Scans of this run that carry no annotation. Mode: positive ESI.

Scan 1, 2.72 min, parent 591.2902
strong (>30%): 332.142
medium (5-30%): 591.291 361.194 333.142 251.150 235.091 223.154 187.106 185.087 110.070

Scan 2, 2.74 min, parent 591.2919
strong (>30%): 591.290 332.143
medium (5-30%): 333.143 314.132 251.149 235.089 223.153 185.089 157.096 110.070

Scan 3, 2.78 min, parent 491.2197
strong (>30%): 229.154 203.083 175.089 129.101 127.084
medium (5-30%): 318.130 294.112 242.183 182.043 155.076

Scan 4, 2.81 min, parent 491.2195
strong (>30%): 229.152 182.043 175.088
medium (5-30%): 263.069 230.152 203.084 201.120 183.145 129.100 127.086

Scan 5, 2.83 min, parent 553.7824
strong (>30%): 286.137 157.094 155.078 129.100
medium (5-30%): 497.275 382.697 329.189 285.149 136.074 102.052

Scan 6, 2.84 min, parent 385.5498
strong (>30%): 110.070
medium (5-30%): 235.114 231.124 227.097 226.153 183.146 155.090 129.099 101.067 84.044

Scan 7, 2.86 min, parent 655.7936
strong (>30%): 229.155
medium (5-30%): 623.317 485.251 414.192 376.194 230.159 226.116 189.087 175.088 157.132

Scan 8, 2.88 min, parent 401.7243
strong (>30%): 244.124 227.099 147.073 136.073 84.078
medium (5-30%): 299.202 233.125 181.131 130.048 129.101

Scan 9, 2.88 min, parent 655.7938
strong (>30%): 229.153
medium (5-30%): 388.138 376.184 357.166 230.155 219.097 203.087 189.084 129.099 127.081

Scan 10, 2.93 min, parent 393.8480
strong (>30%): 245.112 136.075 110.070
medium (5-30%): 373.212 246.115 244.164 227.136 171.075 132.078 102.052

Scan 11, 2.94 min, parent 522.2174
strong (>30%): 318.128
medium (5-30%): 319.134 250.111 239.150 217.116 215.135 205.083 177.100 136.073 129.099

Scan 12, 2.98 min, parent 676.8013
strong (>30%): 504.242 293.111 244.126 182.076
medium (5-30%): 530.274 505.260 502.281 261.121 245.126 136.072

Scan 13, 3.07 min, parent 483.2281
strong (>30%): 217.118 175.091 148.060 129.101 127.084
medium (5-30%): 272.130 203.084 189.084 183.109 173.128

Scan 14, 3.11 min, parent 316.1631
strong (>30%): 272.132
medium (5-30%): 273.136 255.104 229.153 227.110 213.085 200.147 183.122 175.115 141.101

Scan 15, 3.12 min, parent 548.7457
strong (>30%): 229.152
medium (5-30%): 483.173 369.139 258.104 244.127 230.155 213.088 147.072 129.100 101.068

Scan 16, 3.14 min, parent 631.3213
strong (>30%): 631.320
medium (5-30%): 518.239 416.217 415.215 272.135 255.105 245.112 156.078 155.081 129.101

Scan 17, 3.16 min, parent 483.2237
strong (>30%): 203.082 175.088 129.101 127.085
medium (5-30%): 406.210 261.089 260.104 240.132 148.058 130.048

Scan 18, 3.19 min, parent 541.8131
strong (>30%): 244.128
medium (5-30%): 280.092 279.091 245.130 216.134 216.094 147.074 129.099
weak (<5%): 215.138 143.117

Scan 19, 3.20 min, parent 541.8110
strong (>30%): 244.128
medium (5-30%): 279.090 245.130 216.099 147.076
weak (<5%): 530.291 512.280 286.137 227.097 216.128

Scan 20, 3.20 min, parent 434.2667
strong (>30%): 244.126
medium (5-30%): 428.286 247.140 245.127 227.100 216.133 187.105 147.075 129.101 116.068

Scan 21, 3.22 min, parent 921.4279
strong (>30%): 921.434 331.158
medium (5-30%): 592.279 591.272 574.244 563.275 495.236 428.215 411.186 332.157

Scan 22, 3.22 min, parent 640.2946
strong (>30%): 585.248 472.239 360.191
medium (5-30%): 473.241 415.186 355.163 318.126 244.124 229.149 226.118

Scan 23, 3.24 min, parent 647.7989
strong (>30%): 229.153
medium (5-30%): 387.225 360.194 256.094 244.128 230.156 147.074
weak (<5%): 388.145 376.176 197.127

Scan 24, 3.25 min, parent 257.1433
strong (>30%): 110.070
medium (5-30%): 251.148 235.120 217.109 178.131 166.058 120.079 111.072 93.045 83.059

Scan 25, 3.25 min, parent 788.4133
strong (>30%): 788.409
medium (5-30%): 269.121
weak (<5%): 771.379 676.337 675.318 657.319 528.269 183.147 171.113 171.076

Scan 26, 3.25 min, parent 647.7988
strong (>30%): 229.154
medium (5-30%): 440.251 387.220 244.129 230.158
weak (<5%): 647.805 360.205 256.094 231.097 197.128

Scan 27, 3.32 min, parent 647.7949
strong (>30%): 244.127 229.153
medium (5-30%): 440.247 409.280 387.223 261.122 230.153
weak (<5%): 360.188 310.211 233.128

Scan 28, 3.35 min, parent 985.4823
strong (>30%): 985.488 770.416 769.408 653.315
medium (5-30%): 868.423 654.306 635.307 522.214 504.225 437.240

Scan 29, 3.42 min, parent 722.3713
strong (>30%): 334.174 258.106 147.075 136.074
medium (5-30%): 493.229 277.152 276.121 243.132 171.113 86.096

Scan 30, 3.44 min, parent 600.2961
strong (>30%): 471.217 359.229 358.130 244.128 244.092 243.105 228.134
medium (5-30%): 472.211 314.169 226.081

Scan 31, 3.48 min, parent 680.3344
strong (>30%): 455.286 230.113
medium (5-30%): 678.343 677.373 356.219 345.136 329.178 244.129 189.122 187.072

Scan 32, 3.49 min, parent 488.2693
strong (>30%): 263.137 229.153
medium (5-30%): 245.076 244.094 235.143 217.084 203.101 201.124 185.092 136.074

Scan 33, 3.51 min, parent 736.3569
strong (>30%): 736.351 263.136 231.096
medium (5-30%): 641.386 475.172 317.104 264.140 245.111 173.090 148.056

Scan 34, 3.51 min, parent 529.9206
strong (>30%): 243.134 215.138
medium (5-30%): 356.216 263.137 216.137 201.121 185.164 173.127 136.076 86.095

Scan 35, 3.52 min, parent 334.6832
strong (>30%): 229.155 212.103 201.123 167.080 156.100 141.101
medium (5-30%): 195.082 184.111 183.110 168.082

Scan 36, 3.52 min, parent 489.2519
strong (>30%): 263.136 229.152 203.100
medium (5-30%): 245.073 235.140 231.095 217.079 140.069 136.074 110.070

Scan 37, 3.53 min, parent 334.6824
strong (>30%): 229.153 212.102 201.123 167.079 156.101 125.070
medium (5-30%): 309.143 202.126 183.149 86.094

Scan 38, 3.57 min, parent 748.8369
strong (>30%): 517.240 415.235 205.096
medium (5-30%): 472.238 416.237 299.167 244.129 211.142 188.066 185.130

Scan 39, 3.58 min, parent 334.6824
strong (>30%): 229.153 212.102 201.123 167.079 156.100
medium (5-30%): 202.128 195.073 184.106 141.100 86.095

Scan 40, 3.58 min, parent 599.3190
strong (>30%): 219.137 213.158 185.161 173.090
medium (5-30%): 460.246 244.124 216.096 185.091 132.101 86.095

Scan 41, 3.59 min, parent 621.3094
strong (>30%): 263.137 245.076
medium (5-30%): 621.303 375.193 264.139 261.119 246.079 218.086 217.083 171.114

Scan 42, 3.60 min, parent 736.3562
strong (>30%): 736.356 263.136
medium (5-30%): 475.164 400.192 346.119 264.141 231.094 203.102
weak (<5%): 244.129 110.067

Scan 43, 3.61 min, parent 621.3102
strong (>30%): 263.136
medium (5-30%): 621.314 400.195 358.160 331.134 264.136 245.073 235.115 217.078 120.077

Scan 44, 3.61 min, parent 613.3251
strong (>30%): 217.118
medium (5-30%): 318.169 226.114 219.143 218.120 213.161 203.099 185.163 159.093 120.077

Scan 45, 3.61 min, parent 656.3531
strong (>30%): 427.251 243.166
medium (5-30%): 654.349 428.253 421.173 292.130 244.121 217.116 197.124 136.071

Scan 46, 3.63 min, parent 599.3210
strong (>30%): 219.132 213.158 185.164
medium (5-30%): 551.281 342.200 324.153 315.166 216.095 201.122 86.094

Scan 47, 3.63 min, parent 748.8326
strong (>30%): 415.231 205.096
medium (5-30%): 748.830 517.241 416.238 299.168 244.128 211.141 188.070 183.148

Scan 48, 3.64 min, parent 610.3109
strong (>30%): 213.157 185.164
medium (5-30%): 342.198 263.141 243.128 219.134 217.115 173.094 155.080 129.099

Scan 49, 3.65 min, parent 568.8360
strong (>30%): 230.111
medium (5-30%): 468.250 339.197 231.113 213.086 203.099 183.147 147.075
weak (<5%): 332.160 329.181

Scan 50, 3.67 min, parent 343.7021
strong (>30%): 229.151 214.130 197.100 186.129 169.106 155.075
medium (5-30%): 249.136 217.134 120.076 112.085

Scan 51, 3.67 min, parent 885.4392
strong (>30%): 885.441 497.237 469.241 334.174
medium (5-30%): 739.365 610.327 389.205 276.114 258.107 147.075

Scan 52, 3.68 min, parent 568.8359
strong (>30%): 230.113
medium (5-30%): 332.161 231.109 229.152 217.134 215.137 213.081 169.134 132.099 129.097

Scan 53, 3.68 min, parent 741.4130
strong (>30%): 415.218
medium (5-30%): 741.405 514.284 416.222 256.131 245.076 244.130 230.113 228.137 217.119

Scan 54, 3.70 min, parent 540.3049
strong (>30%): 215.139 200.137
medium (5-30%): 316.185 308.195 228.130 217.115 201.141 199.107 129.101 86.097

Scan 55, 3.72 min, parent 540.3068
strong (>30%): 215.137 200.137
medium (5-30%): 427.249 409.245 228.131 226.114 216.141 211.145 203.086 183.113

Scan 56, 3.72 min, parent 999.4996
strong (>30%): 585.288 415.217
medium (5-30%): 999.500 868.395 586.287 567.264 557.298 486.217 468.219 416.217

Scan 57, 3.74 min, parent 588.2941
strong (>30%): 263.137
medium (5-30%): 378.202 311.136 283.140 279.133 264.140 261.121 197.126 136.073
weak (<5%): 209.090

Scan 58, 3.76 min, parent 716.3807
strong (>30%): 716.382 585.289 557.290 472.203 455.174 359.117 358.157 229.117 228.132 200.137

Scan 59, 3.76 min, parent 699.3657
strong (>30%): 415.217
medium (5-30%): 416.218 397.204 284.123 261.142 244.129 243.135
weak (<5%): 657.310 417.225 285.126

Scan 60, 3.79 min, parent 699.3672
strong (>30%): 415.215
medium (5-30%): 416.217 284.121
weak (<5%): 699.358 514.283 397.202 285.123 256.127 243.131 155.078

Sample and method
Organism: Mus musculus
Acquired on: maXis
Preparation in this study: Fecal cultures exposed to bile acid conjugates, extracted, and analysed by LC-MS/MS on a Bruker maXis qTOF.
Material: fecal culture
Method: LC-MS maXis
Dose: 50 uM
Treatment: Ile-conjugated bile acid
Title: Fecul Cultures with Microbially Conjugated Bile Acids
